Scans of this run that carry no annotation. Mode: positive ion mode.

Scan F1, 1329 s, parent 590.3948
ProductMz: 119.0894, 264.1938, 265.1783, 271.1177, 288.1963, 295.2128, 298.1786, 328.2122, 353.2251, 357.2841, 384.1581, 388.2292, 389.2127, 392.1846, 409.2704, 411.1443, 417.2892, 421.1953, 426.3915, 433.2416, 446.4117, 476.3022, 503.3027, 504.3428, 557.3575, 564.3839, 574.2784, 588.4193
relative abundance: 526, 442, 519, 374, 420, 488, 404, 404, 640, 633, 420, 404, 458, 389, 679, 404, 381, 420, 572, 656, 442, 374, 618, 404, 686, 450, 420, 999

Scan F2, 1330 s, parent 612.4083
ProductMz: 105.0562, 125.0200, 126.9773, 258.1186, 260.0963, 265.1581, 283.1706, 283.3259, 308.1623, 313.2498, 327.1894, 335.1316, 338.1073, 353.2080, 371.2361, 374.1265, 388.2414, 402.3106, 415.2566, 436.1624, 476.2729, 499.3004, 520.3281, 565.3674, 569.2986, 576.2971, 597.4255, 609.4521
relative abundance: 889, 539, 480, 599, 550, 759, 550, 539, 480, 519, 599, 599, 550, 650, 519, 490, 610, 590, 790, 639, 519, 519, 830, 530, 500, 519, 500, 999

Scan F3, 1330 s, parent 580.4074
ProductMz: 105.0675, 170.0706, 220.1352, 261.1200, 270.1191, 300.1714, 304.1975, 327.0778, 327.2023, 328.1937, 333.3109, 336.1265, 353.2132, 369.3167, 372.2702, 380.1832, 429.2925, 442.1442, 443.1403, 443.3837, 488.2679, 522.3761, 542.2601, 546.2461, 549.3368, 562.5333, 564.2738, 578.3143
relative abundance: 629, 777, 592, 851, 604, 604, 654, 616, 654, 752, 567, 678, 567, 678, 580, 592, 580, 580, 690, 629, 629, 863, 715, 715, 592, 592, 728, 999

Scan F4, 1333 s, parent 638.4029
ProductMz: 98.9811, 105.0710, 124.0793, 124.9939, 184.0751, 268.7846, 290.1689, 291.0764, 291.1917, 301.1740, 305.2336, 309.1880, 311.2567, 343.1794, 394.2884, 427.2141, 433.2015, 468.0471, 483.1815, 496.4444, 497.6969, 547.1680, 568.4055, 619.2889, 621.4774, 636.3112, 636.4258, 638.4033
relative abundance: 42, 43, 42, 46, 76, 50, 54, 46, 53, 43, 68, 59, 44, 45, 45, 49, 42, 53, 60, 60, 44, 45, 42, 46, 51, 103, 101, 999

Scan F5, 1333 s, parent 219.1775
ProductMz: 95.0822, 103.0628, 104.0425, 105.0663, 107.0490, 109.1062, 115.0612, 116.0583, 118.0630, 121.0635, 128.0474, 129.0639, 130.0742, 141.0797, 147.0643, 159.1123, 217.1929
relative abundance: 999, 572, 221, 869, 328, 762, 534, 397, 412, 236, 46, 328, 336, 69, 221, 244, 328

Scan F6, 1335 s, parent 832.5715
ProductMz: 105.0722, 123.1063, 129.0686, 254.2277, 271.1585, 294.2288, 308.2610, 313.1721, 345.1069, 353.2517, 354.2657, 355.2601, 356.2707, 407.2270, 413.1052, 467.7851, 487.1991, 695.3198, 726.4926, 743.5141, 744.5378, 761.5379, 762.5359, 780.5426, 799.5558, 816.5625, 817.4276, 832.5831
relative abundance: 159, 181, 152, 174, 156, 149, 220, 174, 174, 337, 159, 999, 623, 156, 174, 191, 202, 177, 237, 266, 305, 248, 578, 170, 163, 156, 191, 340

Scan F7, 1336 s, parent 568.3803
ProductMz: 93.0706, 117.0969, 266.0775, 267.2434, 268.1403, 270.1541, 283.1855, 293.1205, 294.1065, 295.6903, 296.2307, 307.1826, 308.2679, 327.1886, 353.1981, 393.1998, 394.1941, 409.3221, 415.2663, 417.2817, 435.1834, 503.2998, 528.4109, 533.2758, 534.3752, 550.4036, 553.3168, 566.3323
relative abundance: 386, 436, 436, 403, 453, 504, 554, 386, 411, 420, 470, 529, 420, 982, 462, 428, 395, 420, 680, 403, 411, 999, 403, 529, 479, 411, 428, 982

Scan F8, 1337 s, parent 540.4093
ProductMz: 130.0708, 133.0593, 158.0595, 239.9738, 256.1385, 259.1179, 270.0308, 292.0684, 310.0627, 313.1198, 318.1452, 362.2356, 369.2185, 370.2455, 372.1152, 374.1353, 383.3268, 385.1672, 387.2091, 388.2198, 389.2341, 401.1967, 402.2256, 452.1296, 460.1174, 521.2718, 523.3502, 538.3699
relative abundance: 220, 239, 172, 162, 200, 213, 220, 226, 181, 175, 165, 299, 242, 220, 223, 197, 248, 197, 582, 999, 216, 270, 248, 226, 169, 200, 191, 557

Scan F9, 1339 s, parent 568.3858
ProductMz: 105.0672, 133.0818, 273.1094, 300.1972, 301.1967, 307.2574, 322.2321, 327.2042, 334.1816, 347.1178, 353.2173, 357.1936, 367.1276, 371.2296, 382.2165, 394.8501, 397.0123, 397.2476, 425.2567, 432.2615, 476.3014, 503.3611, 508.2420, 532.3790, 533.5339, 548.3442, 550.2980, 566.2883
relative abundance: 284, 234, 201, 271, 201, 243, 280, 999, 226, 345, 275, 222, 206, 206, 333, 201, 230, 275, 267, 296, 267, 214, 218, 201, 238, 218, 267, 378

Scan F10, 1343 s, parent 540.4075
ProductMz: 104.1087, 106.0707, 109.1025, 115.0715, 117.0897, 124.9971, 141.0935, 154.0789, 157.1271, 285.2198, 292.0580, 296.1208, 301.0973, 310.0742, 311.0916, 336.1131, 349.2607, 357.2734, 367.2645, 418.1587, 426.1180, 481.1860, 488.3513, 523.3837, 524.4029, 525.4078, 538.3401, 538.6896
relative abundance: 125, 125, 255, 253, 243, 150, 135, 213, 380, 128, 130, 148, 165, 163, 135, 130, 180, 190, 183, 173, 336, 140, 160, 999, 208, 268, 150, 158

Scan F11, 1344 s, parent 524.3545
ProductMz: 157.1160, 273.2224, 279.1588, 282.2681, 285.2408, 291.2213, 295.2427, 310.1540, 319.1756, 320.2415, 324.2774, 327.2071, 335.1308, 347.1641, 360.0896, 366.1998, 371.2367, 385.1523, 388.2444, 394.2118, 415.2573, 416.2530, 459.2810, 469.2417, 473.2890, 508.2222, 520.3254, 522.3559
relative abundance: 52, 70, 55, 51, 90, 48, 48, 47, 51, 51, 48, 48, 47, 49, 51, 48, 138, 75, 86, 66, 85, 54, 53, 65, 47, 48, 61, 999

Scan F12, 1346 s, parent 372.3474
ProductMz: 91.0479, 105.0685, 106.0840, 249.0726, 260.1589, 282.0753, 285.2638, 290.2465, 297.2800, 298.1766, 299.1833, 311.1871, 311.3046, 312.2838, 317.1733, 324.0767, 325.2084, 325.3369, 339.2744, 340.2413, 353.2462, 354.3383, 355.2564, 369.3686, 370.1371, 370.2524, 370.3810, 372.3455
relative abundance: 40, 42, 88, 54, 38, 38, 55, 61, 45, 40, 41, 64, 440, 74, 40, 43, 39, 420, 46, 40, 39, 40, 80, 39, 61, 75, 999, 781

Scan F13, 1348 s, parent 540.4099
ProductMz: 91.0588, 97.0606, 99.0792, 111.0794, 115.0803, 117.0916, 157.1227, 180.9778, 273.2021, 281.0909, 291.2105, 299.1092, 311.1179, 337.2613, 355.2631, 356.2601, 367.2502, 373.2822, 396.2591, 398.1809, 399.1646, 400.1682, 408.1661, 506.2423, 523.3834, 524.4023, 538.3026, 540.4084
relative abundance: 101, 165, 109, 97, 76, 230, 464, 87, 97, 78, 163, 80, 77, 85, 999, 657, 85, 210, 87, 85, 92, 81, 101, 91, 901, 244, 85, 663

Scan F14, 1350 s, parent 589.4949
ProductMz: 105.0816, 119.0844, 277.0962, 277.2305, 292.0872, 295.1736, 313.2213, 317.2342, 338.2279, 341.2651, 345.2408, 381.2357, 413.1742, 430.2170, 456.1857, 473.1602, 481.1505, 491.2191, 528.3880, 537.3636, 539.2877, 551.4500, 553.4561, 554.4708, 571.4849, 572.4912, 587.2809, 589.4958
relative abundance: 84, 80, 105, 91, 84, 91, 100, 82, 93, 155, 91, 89, 105, 141, 109, 82, 82, 119, 109, 123, 84, 102, 358, 150, 999, 240, 109, 312

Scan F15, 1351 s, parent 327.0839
ProductMz: 95.0565, 105.0711, 107.0639, 108.0731, 118.0745, 123.1148, 130.0393, 230.1818, 255.1000, 266.1337, 271.0717, 277.0839, 279.0934, 280.0946, 281.1081, 282.1086, 283.1364, 284.2778, 285.0749, 287.1865, 293.2178, 295.0892, 308.0866, 309.1038, 309.2367, 310.1013, 310.2590, 315.0745
relative abundance: 53, 111, 49, 45, 61, 52, 63, 47, 53, 82, 54, 54, 263, 411, 388, 49, 60, 58, 54, 46, 52, 67, 64, 999, 72, 236, 46, 57

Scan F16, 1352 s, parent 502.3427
ProductMz: 91.0514, 99.0430, 105.0612, 111.0666, 117.0507, 137.0603, 273.2075, 283.1618, 284.1624, 290.2489, 298.1814, 327.2014, 330.1760, 341.2016, 346.1889, 361.1661, 362.1918, 370.2013, 371.2265, 373.2389, 411.1517, 411.2272, 415.2623, 423.1137, 455.3422, 459.2742, 485.2874, 487.3228
relative abundance: 305, 329, 299, 287, 395, 281, 323, 622, 341, 275, 341, 604, 401, 287, 329, 335, 317, 335, 999, 449, 365, 287, 496, 305, 281, 568, 281, 359

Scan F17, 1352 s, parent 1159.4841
ProductMz: 104.1065, 125.0442, 130.0322, 143.0246, 262.1101, 299.1027, 379.1572, 439.3312, 488.3080, 489.1689, 501.1893, 531.2614, 539.2068, 546.8115, 626.2481, 669.3700, 671.3815, 711.2664, 723.3184, 778.1680, 786.1830, 797.3401, 798.3329, 808.4387, 969.4166, 1095.5479, 1156.5294, 1159.4745
relative abundance: 317, 80, 66, 75, 66, 93, 75, 86, 75, 69, 83, 126, 134, 76, 86, 83, 80, 133, 67, 80, 75, 110, 124, 88, 95, 67, 117, 999

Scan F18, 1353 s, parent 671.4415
ProductMz: 95.0474, 109.0961, 121.0711, 133.0848, 153.1401, 197.1284, 277.1694, 307.2442, 327.0779, 328.1436, 339.1102, 349.0697, 359.1953, 401.3284, 427.3599, 428.2560, 433.2370, 441.1540, 459.3366, 497.2182, 508.3188, 531.3116, 533.2653, 534.2813, 555.2775, 668.5458, 669.4141, 669.6133
relative abundance: 121, 138, 133, 229, 136, 131, 150, 173, 999, 128, 150, 128, 121, 143, 220, 138, 133, 126, 232, 150, 148, 165, 158, 123, 175, 163, 217, 131

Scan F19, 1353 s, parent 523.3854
ProductMz: 98.9777, 106.0683, 134.0616, 266.1173, 271.0768, 274.2172, 283.0233, 283.1207, 285.2343, 288.0922, 292.2262, 301.1284, 305.1158, 313.2743, 314.2743, 318.2006, 327.2715, 340.2046, 349.1424, 352.1127, 365.1307, 383.1941, 384.1255, 476.3017, 509.3759, 521.2405, 521.3265, 521.4756
relative abundance: 491, 795, 418, 721, 434, 401, 516, 450, 942, 999, 426, 721, 524, 680, 516, 508, 655, 409, 459, 434, 467, 631, 647, 442, 540, 557, 712, 426

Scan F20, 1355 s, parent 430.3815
ProductMz: 115.0731, 311.2950, 312.2932, 313.3001, 411.3239, 412.3288
relative abundance: 40, 999, 186, 24, 97, 42

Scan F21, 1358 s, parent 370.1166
ProductMz: 101.0564, 118.0623, 130.0660, 254.0788, 255.0887, 256.0889, 260.1642, 266.0675, 268.0848, 280.0940, 281.0956, 282.1004, 283.0957, 284.1127, 291.0865, 309.0886, 310.1008, 311.1045, 324.3241, 325.3395, 328.1116, 328.2601, 338.0930, 339.0909, 352.1218, 356.1036, 357.1007, 370.1202
relative abundance: 36, 98, 58, 54, 163, 80, 45, 34, 34, 138, 392, 387, 171, 57, 47, 81, 842, 200, 500, 52, 443, 59, 247, 80, 44, 999, 269, 726

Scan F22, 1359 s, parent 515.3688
ProductMz: 105.0765, 111.0873, 120.0735, 128.0474, 129.0974, 246.1076, 255.1167, 258.1595, 264.1369, 266.1643, 270.0304, 279.1628, 280.1810, 293.0859, 311.0934, 327.1918, 333.1495, 337.1996, 339.2235, 378.2053, 381.3480, 385.3509, 430.3024, 437.3021, 459.2570, 460.2432, 497.3744, 513.3035
relative abundance: 85, 64, 63, 61, 65, 70, 74, 65, 101, 75, 135, 147, 64, 65, 68, 63, 92, 97, 63, 999, 68, 73, 63, 78, 110, 64, 104, 110

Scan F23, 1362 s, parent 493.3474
ProductMz: 97.0406, 104.1171, 106.0546, 119.0790, 130.0766, 133.0931, 263.1286, 266.0731, 288.0447, 290.1422, 300.2166, 318.1689, 333.1725, 346.1211, 347.3398, 355.1735, 369.2659, 372.2427, 374.0821, 375.1927, 395.1685, 405.1407, 406.2699, 421.3436, 422.2879, 433.2330, 457.3076, 491.2784
relative abundance: 321, 292, 357, 416, 343, 999, 401, 314, 314, 335, 328, 350, 539, 408, 299, 561, 306, 423, 365, 306, 357, 299, 306, 321, 408, 321, 387, 387

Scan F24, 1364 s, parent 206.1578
ProductMz: 87.9138, 91.0525, 97.0558, 105.0688, 107.0723, 113.0438, 118.0697, 121.0264, 129.0491, 132.0830
relative abundance: 64, 639, 216, 328, 368, 168, 999, 320, 64, 320

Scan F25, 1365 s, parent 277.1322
ProductMz: 95.0837, 103.0605, 109.0971, 122.9813, 128.0364, 129.0568, 146.0471, 245.1731, 258.1816, 260.0644, 260.1479, 261.1770
relative abundance: 512, 646, 999, 244, 305, 731, 280, 597, 390, 305, 658, 341

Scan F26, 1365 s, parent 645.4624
ProductMz: 111.0884, 253.1925, 281.1589, 300.0779, 307.2526, 311.1609, 355.2575, 357.1844, 364.9213, 367.2461, 397.2229, 412.2631, 422.0069, 441.2856, 445.4365, 446.1622, 483.2334, 485.2406, 492.2270, 493.2344, 501.2330, 513.2320, 514.2228, 516.3664, 560.3128, 589.3202, 618.4185, 645.4561
relative abundance: 43, 42, 74, 45, 43, 42, 44, 74, 41, 41, 44, 63, 46, 66, 58, 41, 43, 48, 65, 42, 42, 44, 83, 58, 47, 43, 42, 999

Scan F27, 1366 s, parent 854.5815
ProductMz: 105.0659, 111.1086, 281.1176, 310.2172, 353.2129, 355.2347, 392.1830, 402.3071, 415.3301, 425.1822, 447.2692, 451.2167, 456.3131, 465.2758, 479.2832, 481.3275, 520.4104, 522.2562, 530.1740, 556.3406, 569.1655, 584.3470, 644.4371, 700.3686, 701.1865, 706.4796, 730.8150, 838.5500
relative abundance: 505, 527, 483, 461, 527, 538, 538, 549, 505, 593, 472, 483, 450, 439, 461, 439, 472, 461, 746, 450, 450, 505, 483, 472, 494, 450, 516, 999

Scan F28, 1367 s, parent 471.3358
ProductMz: 89.0555, 95.0454, 95.0916, 98.9793, 110.0600, 118.0608, 123.0774, 128.0623, 133.0858, 177.1212, 195.0984, 270.1377, 272.2040, 287.2076, 296.2156, 315.1890, 334.1439, 340.2807, 354.2457, 354.9812, 375.1559, 377.2560, 396.3078, 402.2307, 407.2964, 425.1877, 428.2292, 454.3640
relative abundance: 338, 338, 362, 362, 425, 999, 559, 409, 991, 378, 472, 338, 378, 362, 330, 354, 503, 338, 330, 338, 378, 417, 417, 551, 448, 385, 425, 409

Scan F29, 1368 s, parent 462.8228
ProductMz: 105.0535, 108.0683, 109.1134, 110.0613, 113.0241, 118.0607, 124.0816, 143.1043, 148.0763, 294.1862, 307.2029, 309.1234, 321.2017, 325.2834, 344.1345, 361.2314, 362.3658, 393.3064, 397.3639, 412.6707, 417.2736, 418.0758, 420.1465, 425.2915, 433.1553, 444.3279, 447.3217, 460.3875
relative abundance: 460, 362, 477, 354, 424, 742, 362, 371, 407, 380, 380, 433, 654, 504, 416, 433, 398, 504, 407, 398, 398, 398, 416, 451, 548, 416, 999, 831

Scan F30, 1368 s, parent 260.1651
ProductMz: 91.0468, 95.0802, 106.0636, 107.0490, 111.0821, 117.0431, 118.0609, 132.1076, 141.0671, 156.1338
relative abundance: 307, 569, 476, 753, 569, 215, 999, 307, 692, 538

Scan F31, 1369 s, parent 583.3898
ProductMz: 93.0610, 98.9812, 106.0724, 123.0390, 130.0390, 257.1113, 264.1098, 266.1845, 297.2645, 308.1183, 309.1786, 319.2088, 325.1231, 341.2962, 355.3039, 364.1530, 371.2169, 393.2380, 399.1904, 423.1438, 427.3106, 429.2800, 443.2217, 444.2173, 502.3655, 540.2341, 551.2874, 581.2316
relative abundance: 666, 962, 691, 605, 629, 605, 617, 740, 543, 925, 530, 654, 863, 605, 863, 950, 629, 605, 568, 642, 580, 703, 999, 629, 555, 666, 580, 679

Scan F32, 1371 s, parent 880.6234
ProductMz: 275.0745, 295.0867, 329.9878, 334.2985, 355.1078, 379.1858, 394.1781, 412.2715, 419.2465, 429.3178, 434.1859, 447.1970, 455.1454, 458.3725, 468.3515, 479.3004, 504.3714, 515.0885, 526.3221, 556.3787, 562.2405, 572.1660, 637.4258, 700.4825, 701.4833, 718.7054, 730.1267, 865.5377
relative abundance: 651, 515, 772, 772, 636, 530, 560, 651, 590, 515, 863, 620, 515, 530, 575, 696, 605, 636, 575, 696, 620, 575, 530, 999, 666, 530, 590, 696

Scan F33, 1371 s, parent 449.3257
ProductMz: 91.0511, 93.0678, 105.0645, 107.0779, 108.0914, 117.0798, 118.0702, 130.0389, 131.0896, 133.0805, 171.9117, 261.1195, 265.1733, 270.2049, 277.1133, 284.1944, 288.1287, 309.1826, 340.1143, 363.3183, 372.1041, 374.2935, 381.3140, 399.3283, 401.1233, 430.2753, 434.3030, 447.3730
relative abundance: 64, 71, 163, 109, 64, 79, 86, 88, 61, 71, 64, 74, 67, 78, 71, 102, 71, 174, 77, 70, 63, 63, 999, 441, 67, 71, 79, 85

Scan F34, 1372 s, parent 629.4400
ProductMz: 95.0804, 109.0997, 131.0511, 133.0691, 265.0715, 287.1020, 290.2204, 307.2604, 309.2660, 314.1640, 327.2054, 342.1643, 353.2787, 361.2922, 363.3181, 368.1343, 410.1498, 451.0984, 492.2332, 493.1966, 510.3095, 573.3926, 575.2086, 590.3716, 610.2090, 613.4517, 627.3345, 627.5169
relative abundance: 153, 223, 150, 160, 144, 160, 259, 999, 377, 160, 255, 169, 144, 169, 153, 166, 217, 204, 150, 274, 160, 153, 198, 160, 144, 172, 201, 172

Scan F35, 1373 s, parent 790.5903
ProductMz: 291.2202, 293.1883, 298.3470, 316.1076, 349.2514, 350.2838, 380.2432, 401.2686, 407.2985, 408.2981, 412.2366, 417.2178, 427.2875, 465.3261, 498.3331, 523.3797, 542.3176, 549.1915, 631.2961, 652.3317, 732.4301, 772.5214, 773.5561, 773.8062, 774.5516, 775.5396, 776.5453, 790.5872
relative abundance: 194, 103, 91, 149, 180, 91, 119, 151, 212, 127, 105, 127, 137, 145, 95, 182, 105, 93, 107, 103, 119, 97, 222, 139, 143, 454, 129, 999

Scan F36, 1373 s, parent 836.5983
ProductMz: 101.0588, 117.0907, 133.0920, 145.0928, 285.1107, 292.2035, 294.0666, 310.0837, 317.1656, 326.1335, 337.2607, 343.1489, 371.2735, 400.1415, 417.1800, 424.2336, 432.2602, 546.7684, 556.3635, 581.2166, 640.8994, 681.2922, 699.3440, 788.3755, 819.5200, 820.5654, 821.5651, 836.5882
relative abundance: 108, 138, 123, 106, 101, 101, 108, 106, 118, 96, 111, 93, 108, 93, 103, 121, 123, 108, 121, 103, 96, 111, 116, 101, 96, 492, 221, 999

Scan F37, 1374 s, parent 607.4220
ProductMz: 95.0844, 109.0985, 265.1772, 272.1510, 273.7453, 289.2439, 299.1913, 307.2573, 308.1753, 308.2642, 309.2677, 339.2334, 347.1022, 374.1281, 376.8478, 411.1243, 440.9497, 504.3050, 549.4056, 573.3345, 574.3515, 589.3220, 589.5872, 590.4061, 591.3688, 592.4231, 605.2486, 605.4191
relative abundance: 74, 154, 89, 67, 80, 110, 72, 999, 67, 233, 89, 70, 76, 70, 74, 65, 71, 102, 79, 140, 87, 74, 74, 104, 97, 75, 85, 131

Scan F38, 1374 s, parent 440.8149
ProductMz: 95.0857, 98.9732, 104.0993, 105.0751, 135.1168, 224.2047, 260.1582, 261.0898, 267.1600, 272.1833, 274.1154, 276.1327, 282.2019, 289.1025, 291.2295, 307.2570, 323.1037, 324.0957, 341.1507, 371.6545, 385.3369, 395.3089, 407.3050, 423.0471, 424.2511, 425.2856, 438.2772, 439.2992
relative abundance: 427, 572, 346, 612, 701, 346, 338, 435, 338, 362, 806, 395, 314, 419, 443, 322, 427, 459, 435, 483, 451, 362, 322, 330, 491, 926, 999, 395

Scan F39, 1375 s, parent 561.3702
ProductMz: 95.0742, 104.1150, 106.0728, 121.0962, 131.0488, 145.8543, 258.0995, 268.1067, 269.1372, 270.0347, 271.1078, 289.1408, 295.1916, 307.2510, 316.1114, 353.1866, 373.1439, 403.2133, 406.1565, 408.1840, 425.2239, 449.1351, 450.2953, 462.3681, 498.2703, 533.3148, 559.2615, 559.4509
relative abundance: 792, 521, 760, 651, 521, 565, 586, 532, 586, 488, 521, 532, 521, 684, 543, 760, 532, 727, 890, 760, 500, 586, 847, 999, 554, 521, 543, 521

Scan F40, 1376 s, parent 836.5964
ProductMz: 98.9158, 131.0648, 282.1623, 318.2688, 367.1538, 371.1697, 393.3510, 401.2378, 407.1711, 409.3125, 437.2725, 437.9362, 458.2990, 459.3708, 460.3374, 468.3770, 482.3278, 489.2423, 542.1556, 544.3228, 619.3951, 635.3029, 699.3833, 765.3061, 795.3404, 820.5779, 821.5630, 836.5950
relative abundance: 79, 78, 63, 113, 86, 67, 66, 140, 79, 63, 90, 75, 75, 72, 98, 99, 75, 72, 92, 63, 70, 64, 70, 73, 81, 290, 142, 999

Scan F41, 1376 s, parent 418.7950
ProductMz: 105.0298, 107.0638, 119.0979, 121.0953, 146.0655, 161.0466, 175.0300, 246.1108, 263.1411, 266.1407, 277.1295, 277.2223, 278.1086, 296.2322, 301.1351, 302.0992, 306.1441, 311.1623, 319.2155, 345.1904, 365.2961, 373.0559, 381.3128, 382.2890, 383.3518, 386.1906, 390.2177, 401.3361
relative abundance: 84, 98, 96, 92, 84, 115, 119, 86, 88, 90, 310, 109, 173, 82, 92, 999, 100, 105, 109, 92, 117, 96, 107, 145, 90, 131, 105, 137

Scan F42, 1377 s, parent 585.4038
ProductMz: 107.0851, 119.0803, 130.0663, 133.0795, 147.1103, 271.0294, 278.2344, 285.1712, 289.2530, 305.1848, 307.2673, 308.2660, 310.2768, 333.2312, 335.2905, 336.3055, 353.1920, 365.1996, 427.2159, 436.7707, 438.3136, 447.3030, 453.2254, 459.3075, 461.2832, 558.5450, 569.4470, 583.3311
relative abundance: 58, 73, 68, 146, 70, 64, 46, 52, 59, 70, 999, 181, 75, 48, 48, 51, 55, 52, 55, 54, 94, 51, 71, 63, 51, 49, 65, 120

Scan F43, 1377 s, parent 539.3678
ProductMz: 102.0887, 109.0669, 121.0619, 129.0545, 269.2009, 270.0256, 283.2508, 288.0518, 292.0528, 309.2262, 327.1742, 327.9899, 336.2112, 340.3204, 341.3171, 359.0039, 365.1777, 371.2338, 392.1880, 401.2607, 485.3228, 487.3251, 496.3602, 498.3297, 499.3229, 504.3560, 518.3384, 537.3276
relative abundance: 138, 138, 231, 174, 122, 310, 301, 128, 581, 119, 119, 119, 147, 999, 329, 147, 125, 152, 125, 377, 125, 176, 133, 136, 136, 122, 168, 331

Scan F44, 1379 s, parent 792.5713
ProductMz: 133.0833, 265.1548, 273.6985, 293.2190, 309.2178, 319.1163, 321.1376, 346.1348, 361.1971, 364.1952, 370.0097, 378.1480, 391.1479, 402.1696, 405.4115, 414.1626, 424.2931, 442.2632, 449.1645, 493.3690, 520.1415, 598.1094, 622.0809, 633.2482, 775.5362, 776.3550, 776.5541, 792.5719
relative abundance: 23, 16, 21, 15, 32, 17, 18, 15, 18, 16, 15, 18, 14, 15, 14, 14, 14, 15, 15, 32, 16, 16, 15, 16, 134, 16, 164, 999

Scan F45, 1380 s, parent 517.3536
ProductMz: 91.0464, 106.0692, 107.0443, 121.0625, 133.0901, 143.0729, 263.0509, 270.0796, 277.2130, 278.2181, 288.0854, 301.1150, 311.1255, 330.1371, 344.1007, 369.1239, 375.1951, 376.1563, 378.2018, 379.2135, 404.1374, 463.3074, 465.3362, 471.3131, 484.3232, 503.3027, 515.1913, 515.3527
relative abundance: 70, 50, 64, 92, 48, 68, 45, 157, 105, 47, 249, 51, 65, 53, 44, 47, 52, 47, 999, 171, 54, 47, 53, 57, 72, 64, 75, 85

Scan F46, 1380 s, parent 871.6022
ProductMz: 95.0788, 99.0756, 216.7588, 337.2470, 337.3608, 338.2347, 348.0129, 357.2395, 360.1698, 383.3189, 384.0104, 412.2784, 413.2830, 414.2922, 424.1583, 430.2815, 439.1914, 452.2354, 521.0916, 523.2530, 525.2306, 558.1697, 788.3442, 805.0118, 837.5760, 855.6063, 856.5678, 871.6053
relative abundance: 561, 606, 460, 999, 471, 763, 460, 460, 539, 471, 449, 460, 876, 640, 438, 483, 775, 561, 640, 696, 471, 438, 539, 449, 494, 898, 864, 517

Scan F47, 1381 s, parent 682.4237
ProductMz: 104.1019, 110.0921, 258.1378, 262.2871, 309.0505, 325.1308, 326.2195, 336.7350, 344.0855, 373.1533, 383.1231, 397.1357, 413.2565, 414.2629, 439.1793, 457.2934, 508.2028, 524.3442, 525.3059, 543.2874, 632.4393, 649.2344, 652.2629, 663.4357, 669.4750, 680.3862, 680.7137, 682.4254
relative abundance: 143, 60, 74, 55, 58, 59, 91, 74, 57, 59, 68, 60, 117, 63, 68, 67, 60, 57, 58, 57, 59, 68, 71, 92, 65, 223, 63, 999

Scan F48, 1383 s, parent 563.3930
ProductMz: 91.0589, 115.0739, 133.0950, 233.1995, 263.2262, 270.0381, 283.2841, 294.2099, 307.2602, 308.2641, 318.1122, 338.0917, 347.2470, 350.1966, 355.2634, 365.3207, 371.2420, 397.1162, 397.2450, 406.1513, 428.8135, 473.3144, 485.2623, 495.1973, 544.3069, 560.3500, 561.2919, 561.4141
relative abundance: 80, 75, 132, 97, 72, 80, 97, 118, 999, 210, 73, 138, 75, 73, 90, 163, 75, 79, 110, 110, 72, 77, 110, 76, 80, 79, 97, 155

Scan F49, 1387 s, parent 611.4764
ProductMz: 105.0654, 135.0242, 272.6956, 291.2416, 292.2513, 299.0897, 307.2635, 313.2329, 315.1630, 319.2282, 321.1707, 338.2151, 339.2223, 351.2383, 370.1014, 374.2206, 394.2164, 405.2068, 418.1691, 451.1893, 467.1892, 473.2172, 540.2849, 570.3958, 571.4034, 579.3027, 608.3952, 611.4768
relative abundance: 136, 18, 19, 29, 23, 18, 26, 21, 21, 17, 22, 24, 25, 18, 19, 21, 17, 25, 23, 24, 19, 22, 18, 42, 24, 19, 24, 999

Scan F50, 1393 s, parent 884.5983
ProductMz: 113.0605, 148.0703, 180.0269, 269.1327, 304.2410, 305.2039, 329.2901, 355.3094, 394.2552, 397.1486, 438.2430, 457.1703, 479.1825, 484.7497, 510.3159, 511.4424, 517.3873, 519.2877, 544.3539, 560.2867, 597.2047, 605.1923, 648.4381, 659.2980, 696.2556, 802.9197, 868.5494, 870.5536
relative abundance: 634, 714, 539, 777, 555, 491, 523, 555, 809, 571, 523, 856, 999, 698, 507, 539, 634, 729, 491, 634, 745, 714, 523, 507, 539, 872, 936, 872

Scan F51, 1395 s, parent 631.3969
ProductMz: 103.0521, 105.0678, 106.0737, 121.0937, 133.0852, 288.0790, 291.2380, 292.2413, 300.1917, 301.1979, 307.2592, 309.2108, 313.2111, 323.1875, 327.1749, 338.2321, 341.1939, 353.2138, 373.2131, 381.2464, 394.1088, 395.1073, 395.2998, 397.2350, 399.2538, 417.2390, 459.1406, 597.3708
relative abundance: 60, 999, 187, 43, 46, 43, 112, 43, 257, 56, 61, 64, 103, 44, 48, 51, 99, 45, 87, 42, 67, 55, 59, 48, 78, 49, 80, 48

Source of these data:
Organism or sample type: Bacillus tequilensis
Mass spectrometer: micrOTOF-Q II
Preparation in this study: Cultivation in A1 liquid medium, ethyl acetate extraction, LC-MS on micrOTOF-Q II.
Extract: ethyl acetate
Method: micrOTOF-Q II
Material: bacterial culture extract
Strain: BRB-191
Medium: A1 liquid medium
Dataset: Marine Bacteria from Sao / Brazil
Keywords: Marine, Bacteria
